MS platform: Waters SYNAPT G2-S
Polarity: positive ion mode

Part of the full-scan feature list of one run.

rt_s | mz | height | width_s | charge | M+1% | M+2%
923 | 381.0784 | 6.4e3 | 29 | - | - | -
923 | 443.2556 | 1.4e3 | 24 | - | - | -
923 | 483.1105 | 1.1e3 | 16 | - | - | -
923 | 375.0972 | 6.8e2 | 16 | - | - | -
927 | 627.1977 | 7.7e3 | 24 | 1 | 25 | -
927 | 296.0657 | 5.6e3 | 29 | - | - | -
927 | 380.0947 | 5.1e3 | 29 | - | - | -
927 | 510.7995 | 1.1e3 | 29 | - | - | -
927 | 252.1703 | 8.3e2 | 41 | - | - | -
932 | 193.1314 | 1.5e3 | 29 | - | - | -
932 | 423.0884 | 1.5e3 | 20 | - | - | -
932 | 268.1647 | 1.3e3 | 36 | - | - | -
932 | 786.5892 | 8.4e2 | 54 | - | - | -
935 | 100.0759 | 8.1e3 | 36 | - | - | -
935 | 813.6342 | 4.1e3 | 25 | 1 | 39 | -
935 | 787.6177 | 3.8e3 | 22 | 1 | 53 | -
935 | 118.0862 | 3.3e3 | 46 | - | - | -
935 | 381.2499 | 2.3e3 | 226 | 1 | 36 | -
935 | 799.6206 | 2.0e3 | 12 | 1 | 55 | -
935 | 839.6472 | 1.9e3 | 34 | - | - | -
935 | 515.5352 | 1.8e3 | 53 | - | - | -
935 | 839.6319 | 1.8e3 | 25 | - | - | -
935 | 505.1029 | 1.7e3 | 115 | 1 | 52 | -
935 | 663.4505 | 1.6e3 | 33 | - | - | -
935 | 228.1707 | 1.4e3 | 37 | - | - | -
940 | 801.6334 | 4.7e3 | 24 | 1 | 48 | 44
940 | 284.1365 | 3.5e3 | 46 | - | - | -
940 | 814.6290 | 2.5e3 | 45 | - | - | -
940 | 794.7291 | 2.4e3 | 20 | 1 | 50 | -
940 | 761.5972 | 2.0e3 | 22 | - | - | -
940 | 834.7453 | 1.2e3 | 29 | - | - | -
940 | 327.9656 | 1.1e3 | 86 | - | - | -
940 | 191.0006 | 9.1e2 | 78 | - | - | -
940 | 344.0157 | 7.9e2 | 90 | - | - | -
940 | 578.1223 | 7.4e2 | 37 | - | - | -
940 | 229.1552 | 5.9e2 | 29 | - | - | -
940 | 787.6695 | 5.0e2 | 24 | - | - | -
944 | 841.6651 | 1.1e4 | 25 | 1 | 44 | -
944 | 815.6482 | 9.8e3 | 25 | 1 | 51 | -
944 | 356.0695 | 9.2e3 | 173 | - | - | -
944 | 789.6324 | 6.4e3 | 24 | 1 | 45 | 21
944 | 827.6493 | 5.2e3 | 24 | 1 | 59 | -
944 | 775.6149 | 2.8e3 | 37 | 1 | 36 | -
944 | 268.9778 | 2.5e3 | 58 | - | - | -
944 | 504.1059 | 2.3e3 | 86 | - | - | -
944 | 375.2216 | 1.7e3 | 24 | - | - | -
944 | 324.9859 | 1.6e3 | 70 | - | - | -
944 | 780.7057 | 1.5e3 | 29 | 1 | 50 | -
944 | 521.4543 | 1.3e3 | 20 | - | - | -
944 | 535.4713 | 1.1e3 | 29 | - | - | -
944 | 404.1693 | 9.0e2 | 29 | - | - | -
944 | 818.7205 | 8.5e2 | 66 | - | - | -
944 | 825.6896 | 7.7e2 | 32 | - | - | -
944 | 357.0119 | 7.3e2 | 66 | - | - | -
944 | 209.0281 | 7.2e2 | 49 | - | - | -
944 | 210.9909 | 5.5e2 | 29 | - | - | -
949 | 803.6496 | 8.4e3 | 29 | 1 | 53 | 22
949 | 820.7365 | 4.4e3 | 20 | 1 | 27 | -
949 | 808.7341 | 4.3e3 | 24 | 1 | 49 | -
949 | 794.7177 | 3.8e3 | 29 | - | - | -
949 | 834.7517 | 3.1e3 | 25 | 1 | 64 | -
949 | 768.7042 | 2.7e3 | 20 | - | - | -
949 | 846.7522 | 2.0e3 | 25 | - | - | -
949 | 806.7233 | 1.7e3 | 29 | - | - | -
949 | 821.7353 | 1.6e3 | 41 | - | - | -
949 | 801.6889 | 1.5e3 | 29 | - | - | -
949 | 432.0854 | 1.2e3 | 66 | - | - | -
949 | 640.5865 | 9.8e2 | 37 | - | - | -
949 | 832.7350 | 9.7e2 | 20 | - | - | -
949 | 792.6889 | 8.8e2 | 20 | - | - | -
949 | 475.0002 | 8.8e2 | 83 | - | - | -
949 | 829.3011 | 8.6e2 | 34 | - | - | -
949 | 401.9832 | 8.4e2 | 17 | - | - | -
949 | 599.4997 | 8.4e2 | 54 | - | - | -
949 | 445.0819 | 8.4e2 | 205 | - | - | -
949 | 179.0356 | 7.4e2 | 74 | - | - | -
949 | 547.4700 | 6.5e2 | 29 | - | - | -
949 | 563.0719 | 6.2e2 | 66 | - | - | -
949 | 710.1949 | 5.5e2 | 54 | - | - | -
952 | 796.7358 | 6.6e3 | 25 | 1 | 46 | -
952 | 848.7676 | 6.3e3 | 20 | 1 | 57 | -
952 | 357.0669 | 5.7e3 | 147 | 1 | 23 | -
952 | 836.7644 | 4.6e3 | 34 | 1 | 64 | -
952 | 266.9989 | 4.5e3 | 110 | 1 | 23 | 18
952 | 782.7193 | 3.6e3 | 24 | 1 | 63 | -
952 | 523.4688 | 3.4e3 | 29 | 1 | 31 | -
952 | 577.5155 | 3.3e3 | 34 | 1 | 40 | -
952 | 549.4860 | 3.0e3 | 20 | 1 | 45 | -
952 | 489.0536 | 2.0e3 | 98 | - | - | -
952 | 223.0635 | 1.9e3 | 71 | - | - | -
952 | 563.5007 | 1.7e3 | 24 | - | - | -
952 | 809.7319 | 1.3e3 | 32 | - | - | -
952 | 297.0451 | 1.3e3 | 111 | - | - | -
952 | 265.0189 | 1.2e3 | 83 | - | - | -
952 | 601.5206 | 1.2e3 | 32 | - | - | -
952 | 208.0321 | 1.2e3 | 46 | - | - | -
952 | 577.1230 | 9.5e2 | 46 | - | - | -
952 | 524.4684 | 8.6e2 | 16 | - | - | -
952 | 192.9797 | 8.6e2 | 42 | - | - | -
952 | 813.6966 | 8.3e2 | 25 | - | - | -
952 | 120.9825 | 7.2e2 | 83 | - | - | -
952 | 495.4379 | 7.2e2 | 20 | - | - | -
952 | 291.9935 | 6.9e2 | 135 | - | - | -
952 | 813.6772 | 5.4e2 | 17 | - | - | -
952 | 437.3115 | 5.4e2 | 49 | - | - | -
952 | 766.6855 | 5.1e2 | 37 | - | - | -
956 | 429.0871 | 1.1e4 | 98 | 1 | 41 | 26
956 | 822.7497 | 7.3e3 | 25 | 1 | 49 | -
956 | 810.7507 | 6.9e3 | 25 | 1 | 43 | 15
956 | 415.0352 | 6.9e3 | 208 | 1 | 38 | 30
956 | 207.0321 | 5.3e3 | 135 | - | - | -
956 | 503.1051 | 4.5e3 | 189 | - | - | -
956 | 221.0844 | 3.6e3 | 184 | - | - | -
956 | 326.9653 | 3.5e3 | 86 | - | - | -
956 | 537.4861 | 3.5e3 | 29 | 1 | 43 | -
956 | 603.5279 | 2.0e3 | 58 | 1 | 56 | -
956 | 575.4995 | 1.9e3 | 34 | - | - | -
956 | 400.9827 | 1.8e3 | 65 | - | - | -
956 | 614.1688 | 1.6e3 | 41 | - | - | -
956 | 209.0104 | 1.6e3 | 65 | - | - | -
956 | 787.6102 | 1.6e3 | 25 | - | - | -
956 | 371.0637 | 1.6e3 | 169 | - | - | -
956 | 601.5134 | 1.3e3 | 34 | - | - | -
956 | 815.7030 | 1.2e3 | 32 | - | - | -
956 | 509.4535 | 1.2e3 | 41 | - | - | -
956 | 222.0852 | 1.0e3 | 78 | - | - | -
956 | 445.1198 | 9.3e2 | 115 | - | - | -
956 | 833.6637 | 8.6e2 | 20 | - | - | -
956 | 282.9935 | 7.6e2 | 61 | - | - | -
956 | 328.9620 | 7.6e2 | 78 | - | - | -
956 | 418.0319 | 7.4e2 | 54 | - | - | -
956 | 491.0521 | 6.4e2 | 149 | - | - | -
956 | 211.9125 | 5.5e2 | 46 | - | - | -
956 | 252.1968 | 5.2e2 | 29 | - | - | -
961 | 824.7659 | 7.9e3 | 32 | 1 | 47 | 16
961 | 551.5006 | 5.5e3 | 41 | 1 | 46 | -
961 | 751.2188 | 1.4e3 | 46 | - | - | -
961 | 371.1000 | 1.3e3 | 58 | - | - | -
961 | 480.2760 | 1.3e3 | 81 | - | - | -
961 | 313.2726 | 8.5e2 | 34 | - | - | -
961 | 308.0246 | 8.1e2 | 66 | - | - | -
961 | 841.7197 | 8.0e2 | 24 | - | - | -
961 | 399.2474 | 6.8e2 | 66 | - | - | -
961 | 773.5876 | 6.2e2 | 41 | 1 | 72 | -
961 | 844.7400 | 6.0e2 | 37 | - | - | -
961 | 325.9853 | 5.6e2 | 36 | - | - | -
961 | 209.0308 | 5.6e2 | 73 | - | - | -
961 | 717.5133 | 5.4e2 | 69 | - | - | -
964 | 838.7857 | 3.7e3 | 29 | 1 | 53 | -
964 | 565.5155 | 2.2e3 | 32 | 1 | 49 | -
964 | 462.2651 | 2.2e3 | 32 | - | - | -
964 | 579.5310 | 1.9e3 | 46 | - | - | -
964 | 237.0790 | 1.2e3 | 66 | - | - | -
964 | 829.7254 | 1.1e3 | 29 | 1 | 74 | -
964 | 578.5147 | 1.0e3 | 24 | - | - | -
969 | 603.5335 | 2.0e3 | 37 | - | - | -
969 | 838.7743 | 1.9e3 | 41 | - | - | -
969 | 668.6157 | 1.8e3 | 57 | - | - | -
969 | 369.3506 | 1.1e3 | 57 | - | - | -
969 | 506.1066 | 6.1e2 | 66 | - | - | -
969 | 638.6054 | 6.1e2 | 32 | - | - | -
969 | 248.0576 | 6.0e2 | 29 | - | - | -
969 | 290.0136 | 5.1e2 | 37 | - | - | -
973 | 613.1724 | 3.3e3 | 54 | - | - | -
973 | 522.5947 | 1.7e3 | 99 | - | - | -
973 | 605.5447 | 1.2e3 | 29 | - | - | -
973 | 737.6393 | 8.6e2 | 32 | - | - | -
973 | 843.7312 | 7.4e2 | 22 | - | - | -
973 | 237.1618 | 6.9e2 | 29 | - | - | -
973 | 789.6465 | 6.6e2 | 41 | - | - | -
973 | 835.5964 | 6.5e2 | 46 | - | - | -
977 | 664.4519 | 2.0e3 | 54 | - | - | -
977 | 512.4134 | 8.7e2 | 181 | - | - | -
977 | 539.1645 | 8.1e2 | 57 | - | - | -
977 | 580.5337 | 7.5e2 | 24 | - | - | -
977 | 490.0562 | 7.0e2 | 37 | - | - | -
981 | 696.6460 | 1.4e3 | 32 | - | - | -
981 | 577.5229 | 7.4e2 | 32 | - | - | -
981 | 256.2632 | 7.1e2 | 275 | - | - | -
981 | 802.6263 | 5.1e2 | 32 | - | - | -
985 | 837.2469 | 1.9e3 | 37 | - | - | -
985 | 409.2862 | 1.1e3 | 69 | - | - | -
985 | 813.6199 | 9.2e2 | 78 | - | - | -
985 | 186.1853 | 6.8e2 | 95 | - | - | -
985 | 372.0631 | 6.7e2 | 49 | - | - | -
985 | 765.6693 | 6.3e2 | 29 | - | - | -
985 | 540.4424 | 6.0e2 | 90 | - | - | -
985 | 407.3368 | 5.9e2 | 42 | - | - | -
985 | 731.5287 | 5.8e2 | 53 | - | - | -
985 | 343.3073 | 5.8e2 | 45 | - | - | -
985 | 251.0457 | 5.6e2 | 29 | - | - | -
985 | 413.2651 | 5.0e2 | 53 | - | - | -
989 | 787.5918 | 9.7e2 | 54 | - | - | -
989 | 284.0488 | 6.2e2 | 91 | - | - | -
989 | 228.2313 | 5.1e2 | 41 | - | - | -
989 | 279.2073 | 4.7e2 | 45 | - | - | -
993 | 752.2441 | 8.8e2 | 29 | - | - | -
993 | 579.5367 | 5.9e2 | 37 | - | - | -
993 | 236.1654 | 5.9e2 | 57 | - | - | -
993 | 103.0754 | 5.6e2 | 201 | - | - | -
